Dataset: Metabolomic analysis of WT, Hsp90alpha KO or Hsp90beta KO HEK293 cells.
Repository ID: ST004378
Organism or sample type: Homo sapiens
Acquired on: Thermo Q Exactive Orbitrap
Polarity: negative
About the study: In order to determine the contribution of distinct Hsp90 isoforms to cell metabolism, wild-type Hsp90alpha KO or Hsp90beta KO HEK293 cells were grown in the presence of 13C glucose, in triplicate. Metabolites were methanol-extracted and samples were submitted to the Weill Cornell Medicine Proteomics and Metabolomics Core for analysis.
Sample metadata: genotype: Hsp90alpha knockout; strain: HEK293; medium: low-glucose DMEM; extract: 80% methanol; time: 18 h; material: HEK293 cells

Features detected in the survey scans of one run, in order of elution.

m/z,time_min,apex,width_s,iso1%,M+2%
78.958,11.64,2.4e5,14,-,-
185.076,11.64,2.0e5,19,-,-
115.076,11.64,1.5e5,376,-,-
171.020,11.64,1.4e5,47,-,-
215.024,11.64,1.3e5,15,-,-
270.102,11.64,1.2e5,20,-,-
532.118,11.64,1.2e5,8,-,-
175.047,11.64,1.1e5,11,-,-
192.070,11.64,1.1e5,14,-,-
101.061,11.64,1.1e5,26,-,-
335.236,11.64,9.6e4,9,-,-
422.143,11.64,9.2e4,12,-,-
790.211,11.64,7.6e4,12,-,-
123.482,11.64,4.6e4,6,-,-
179.118,11.64,4.5e4,13,-,-
447.102,11.66,4.4e5,12,20,-
99.009,11.66,2.7e5,24,-,-
382.052,11.66,2.6e5,11,-,-
159.030,11.66,1.8e5,23,-,-
629.119,11.66,1.7e5,9,-,-
623.092,11.66,1.7e5,8,-,-
398.026,11.66,1.6e5,13,-,-
378.026,11.66,1.5e5,11,-,-
96.009,11.66,1.3e5,39,-,-
463.097,11.66,1.1e5,8,-,-
189.053,11.66,1.0e5,13,-,-
480.112,11.66,1.0e5,6,-,-
75.014,11.66,9.6e4,11,-,-
70.274,11.66,9.5e4,11,-,-
79.230,11.66,9.0e4,7,-,-
156.991,11.66,8.0e4,14,-,-
436.157,11.66,7.9e4,12,-,-
237.125,11.66,7.9e4,26,-,-
262.070,11.66,7.2e4,9,-,-
132.041,11.66,6.7e4,11,-,-
360.005,11.66,5.4e4,7,-,-
440.009,11.66,3.5e4,6,-,-
495.133,11.68,1.5e5,6,-,-
142.020,11.68,1.2e5,39,-,-
149.024,11.68,7.9e4,29,-,-
144.030,11.70,3.5e5,17,-,-
358.008,11.70,2.0e5,12,-,-
188.065,11.70,1.8e5,12,-,-
201.026,11.70,1.7e5,51,-,-
247.039,11.70,1.7e5,12,-,-
562.132,11.70,1.6e5,7,-,-
266.088,11.70,1.4e5,14,-,-
78.957,11.70,1.3e5,14,-,-
278.981,11.70,1.0e5,15,-,-
250.049,11.70,8.9e4,11,-,-
604.118,11.70,6.8e4,8,-,-
217.003,11.72,3.6e5,61,-,-
468.129,11.72,2.6e5,17,-,-
615.181,11.72,2.2e5,10,-,-
269.089,11.72,2.1e5,18,-,-
116.973,11.72,1.3e5,19,-,-
123.020,11.72,1.1e5,27,-,-
158.046,11.72,1.0e5,51,-,-
167.046,11.72,7.4e4,19,-,-
775.217,11.72,6.8e4,8,-,-
327.097,11.74,1.6e5,12,-,-
538.111,11.74,1.2e5,11,-,-
127.004,11.74,1.1e5,26,-,-
163.052,11.74,9.6e4,13,-,-
219.034,11.74,8.9e4,17,-,-
259.036,11.74,8.3e4,14,-,-
164.035,11.74,8.3e4,11,-,-
128.030,11.74,7.1e4,10,-,-
88.988,11.74,6.1e4,28,-,-
528.137,11.76,2.4e5,10,-,-
204.051,11.76,1.3e5,13,-,-
313.116,11.76,1.1e5,11,-,-
307.054,11.76,7.7e4,7,-,-
91.031,11.76,7.3e4,13,-,-
84.991,11.76,6.6e4,22,-,-
103.031,11.76,6.0e4,14,-,-
116.929,11.76,5.7e4,17,-,-
183.041,11.76,5.5e4,12,-,-
158.127,11.76,5.4e4,15,-,-
244.985,11.76,4.5e4,24,-,-
544.099,11.78,1.7e5,10,-,-
475.073,11.78,1.2e5,12,-,-
363.081,11.78,8.3e4,7,-,-
321.070,11.78,8.3e4,6,-,-
390.095,11.78,7.7e4,6,-,-
279.019,11.78,6.0e4,7,-,-
163.044,11.78,5.6e4,7,-,-
176.056,11.78,4.8e4,7,-,-
525.127,11.78,3.9e4,6,-,-
201.113,11.78,3.9e4,14,-,-
550.125,11.80,1.2e5,10,-,-
333.053,11.80,1.2e5,10,-,-
275.125,11.80,1.0e5,10,-,-
487.092,11.80,1.0e5,8,-,-
309.102,11.80,7.1e4,8,-,-
472.062,11.80,6.5e4,7,-,-
381.108,11.80,5.2e4,7,-,-
376.079,11.80,5.1e4,6,-,-
128.045,11.80,4.5e4,8,-,-
309.076,11.80,4.1e4,8,-,-
182.046,11.80,4.0e4,14,-,-
319.037,11.82,3.7e5,11,-,-
274.105,11.82,3.0e5,11,-,-
481.102,11.82,1.6e5,8,-,-
404.126,11.82,1.6e5,11,-,-
200.056,11.82,1.4e5,16,-,-
145.014,11.82,4.9e4,17,-,-
459.123,11.82,4.6e4,5,-,-
173.045,11.82,4.5e4,13,-,-
362.079,11.82,4.4e4,6,-,-
162.756,11.82,4.4e4,6,-,-
473.146,11.82,4.3e4,6,-,-
337.001,11.84,1.6e5,14,-,-
418.067,11.84,1.3e5,6,-,-
406.032,11.84,1.2e5,12,-,-
626.199,11.84,9.7e4,8,-,-
120.012,11.84,9.1e4,10,-,-
611.149,11.84,8.4e4,17,-,-
204.070,11.84,6.9e4,10,-,-
260.125,11.84,6.9e4,12,-,-
341.019,11.84,6.5e4,6,-,-
139.999,11.84,5.1e4,17,-,-
353.075,11.84,4.5e4,13,-,-
186.542,11.84,4.2e4,6,-,-
190.999,11.84,4.1e4,14,-,-
100.040,11.84,4.1e4,11,-,-
199.098,11.84,3.4e4,13,-,-
134.028,11.86,3.1e5,12,-,-
401.016,11.86,2.2e5,13,-,-
140.012,11.86,1.8e5,18,-,-
175.025,11.86,1.5e5,13,-,-
346.030,11.86,1.3e5,7,-,-
349.041,11.86,9.6e4,8,-,-
338.996,11.86,6.3e4,17,-,-
412.078,11.86,6.2e4,8,-,-
193.026,11.86,5.9e4,37,-,-
341.177,11.86,4.8e4,10,-,-
163.015,11.86,4.5e4,11,-,-
172.061,11.86,4.2e4,8,-,-
153.056,11.86,4.2e4,12,-,-
255.057,11.86,4.0e4,7,-,-
114.003,11.86,3.8e4,33,-,-
183.103,11.86,3.7e4,17,-,-
222.059,11.88,2.4e5,12,-,-
418.090,11.88,1.6e5,7,-,-
121.039,11.88,7.8e4,19,-,-
162.023,11.88,6.7e4,13,-,-
157.062,11.88,6.5e4,11,-,-
180.030,11.88,5.8e4,20,-,-
478.090,11.88,5.8e4,6,-,-
126.936,11.88,5.4e4,16,-,-
196.073,11.88,4.5e4,7,-,-
176.021,11.88,4.2e4,7,-,-
202.072,11.88,4.1e4,11,-,-
454.078,11.90,2.4e5,8,-,-
517.112,11.90,2.0e5,18,-,-
382.042,11.90,1.7e5,7,-,-
511.085,11.90,1.5e5,10,-,-
140.571,11.90,1.0e5,7,-,-
301.026,11.90,9.6e4,11,-,-
396.108,11.90,8.9e4,7,-,-
253.983,11.90,6.3e4,5,-,-
166.051,11.90,6.2e4,44,-,-
208.036,11.90,5.1e4,17,-,-
143.108,11.92,3.7e5,420,7,-
385.052,11.92,3.5e5,10,-,-
371.071,11.92,1.5e5,7,-,-
475.097,11.92,9.7e4,11,-,-
665.119,11.92,8.2e4,6,-,-
273.966,11.92,6.8e4,6,-,-
130.015,11.92,6.4e4,13,-,-
97.029,11.92,5.1e4,11,-,-
189.030,11.92,5.0e4,8,-,-
346.055,11.94,3.4e5,11,8,12
643.138,11.94,2.0e5,8,-,-
407.058,11.94,1.4e5,11,-,-
123.009,11.94,1.3e5,45,-,-
596.090,11.94,1.2e5,8,-,-
71.014,11.94,1.1e5,14,-,-
604.133,11.94,5.6e4,6,-,-
728.157,11.94,5.3e4,5,-,-
151.061,11.96,1.2e5,19,-,-
654.087,11.96,1.1e5,17,-,-
248.009,11.96,8.9e4,23,-,-
618.099,11.96,7.5e4,13,-,-
199.134,11.96,6.0e4,26,-,-
322.046,11.98,3.7e5,24,-,-
120.038,11.98,3.1e5,421,-,-
174.053,11.98,3.1e5,13,-,-
131.054,11.98,2.7e5,17,-,-
173.982,11.98,2.1e5,9,-,-
318.061,11.98,1.6e5,14,-,-
854.185,11.98,8.2e4,6,-,-
122.033,11.98,5.7e4,39,-,-
140.994,11.98,3.9e4,11,-,-
596.115,12.00,2.9e5,11,-,-
174.103,12.00,1.9e5,14,-,-
256.044,12.00,1.2e5,12,-,-
280.062,12.00,1.1e5,17,-,-
150.002,12.00,1.0e5,5,-,-
